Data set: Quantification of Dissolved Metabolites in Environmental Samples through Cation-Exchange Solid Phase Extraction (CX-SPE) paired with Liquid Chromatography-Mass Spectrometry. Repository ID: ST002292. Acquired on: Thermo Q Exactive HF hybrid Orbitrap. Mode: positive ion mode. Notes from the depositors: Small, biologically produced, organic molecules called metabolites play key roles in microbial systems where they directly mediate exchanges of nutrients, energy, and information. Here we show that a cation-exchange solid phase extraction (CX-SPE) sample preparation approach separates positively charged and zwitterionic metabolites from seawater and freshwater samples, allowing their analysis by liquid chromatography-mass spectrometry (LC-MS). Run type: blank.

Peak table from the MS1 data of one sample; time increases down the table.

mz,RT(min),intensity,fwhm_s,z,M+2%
118.069,9.47,1.8e4,14,-,-
275.104,9.49,2.0e4,6,-,-
452.322,9.49,1.6e4,19,-,-
278.904,9.51,2.6e4,8,-,-
379.592,9.51,2.2e4,6,-,-
421.173,9.51,2.2e4,9,-,-
219.047,9.51,2.1e4,8,-,-
335.159,9.51,2.0e4,7,-,-
212.165,9.51,1.9e4,8,-,-
370.963,9.51,1.7e4,8,-,-
226.211,9.51,1.6e4,6,-,-
315.301,9.51,1.5e4,6,-,-
461.139,9.52,9.7e4,39,1,19
314.018,9.52,3.3e4,8,-,-
216.095,9.52,2.9e4,100,-,-
358.163,9.52,2.8e4,11,-,-
148.112,9.52,2.7e4,5,-,-
579.689,9.52,2.5e4,16,-,-
108.045,9.52,2.1e4,6,-,-
416.216,9.52,2.1e4,8,-,-
168.946,9.52,2.1e4,5,-,-
98.985,9.52,1.9e4,8,-,-
430.023,9.52,1.8e4,6,-,-
104.107,9.52,1.8e4,9,-,-
96.058,9.52,1.7e4,7,-,-
115.095,9.52,1.6e4,7,-,-
189.020,9.52,1.6e4,6,-,-
105.045,9.54,8.7e4,29,-,-
112.062,9.54,7.0e4,13,-,-
120.081,9.54,2.9e4,8,-,-
145.986,9.54,2.6e4,210,-,-
226.054,9.54,2.4e4,12,-,-
140.057,9.54,2.2e4,34,-,-
216.067,9.54,1.7e4,8,-,-
141.077,9.57,1.4e5,8,-,-
139.087,9.57,1.4e5,7,-,-
154.134,9.57,1.4e5,6,-,-
198.124,9.57,1.3e5,15,-,-
167.129,9.57,1.3e5,5,-,-
138.066,9.57,1.3e5,11,-,-
202.109,9.57,1.3e5,6,-,-
207.124,9.57,1.2e5,7,-,-
172.108,9.57,1.2e5,7,-,-
123.092,9.57,1.2e5,9,-,-
204.125,9.57,1.2e5,5,-,-
165.077,9.57,1.2e5,6,-,-
153.077,9.57,1.2e5,9,-,-
197.140,9.57,1.2e5,8,-,-
96.056,9.57,1.1e5,14,-,-
144.077,9.57,1.1e5,10,-,-
232.120,9.57,1.1e5,11,-,-
180.113,9.57,1.1e5,5,-,-
161.082,9.57,1.0e5,5,-,-
196.120,9.57,1.0e5,6,-,-
206.104,9.57,1.0e5,7,-,-
192.125,9.57,9.9e4,6,-,-
191.129,9.57,9.4e4,4,-,-
108.056,9.57,9.4e4,7,-,-
199.119,9.57,9.3e4,5,-,-
216.125,9.57,9.2e4,5,-,-
205.109,9.57,9.2e4,5,-,-
182.104,9.57,9.1e4,5,-,-
226.122,9.57,9.1e4,68,-,-
209.103,9.57,9.0e4,5,-,-
211.119,9.57,8.9e4,6,-,-
246.135,9.57,8.9e4,6,-,-
134.071,9.57,8.7e4,8,-,-
176.093,9.57,8.6e4,7,-,-
188.093,9.57,8.4e4,5,-,-
123.056,9.57,8.4e4,8,-,-
164.118,9.57,7.9e4,8,-,-
189.114,9.57,7.7e4,7,-,-
107.061,9.57,7.6e4,12,-,-
182.093,9.57,7.5e4,6,-,-
155.082,9.57,7.5e4,7,-,-
120.056,9.57,7.4e4,10,-,-
539.228,9.57,7.3e4,86,-,-
219.099,9.57,7.0e4,4,-,-
213.135,9.57,7.0e4,5,-,-
195.088,9.57,6.8e4,13,-,-
125.091,9.57,6.8e4,19,-,-
159.113,9.57,6.7e4,8,-,-
300.069,9.57,6.6e4,5,-,-
185.140,9.57,6.4e4,6,-,-
229.119,9.57,6.3e4,9,-,-
239.150,9.57,6.2e4,8,-,-
223.119,9.57,6.2e4,5,-,-
218.104,9.57,6.2e4,7,-,-
187.098,9.57,6.0e4,5,-,-
161.092,9.57,5.5e4,14,-,-
273.147,9.57,5.5e4,7,-,-
194.129,9.57,5.5e4,7,-,-
121.076,9.57,5.3e4,6,-,-
420.121,9.57,5.0e4,16,-,-
259.130,9.57,4.9e4,5,-,-
84.045,9.57,4.8e4,15,-,-
76.076,9.57,4.6e4,16,-,-
157.134,9.57,4.5e4,7,-,-
245.114,9.57,4.4e4,7,-,-
217.108,9.57,3.4e4,14,-,-
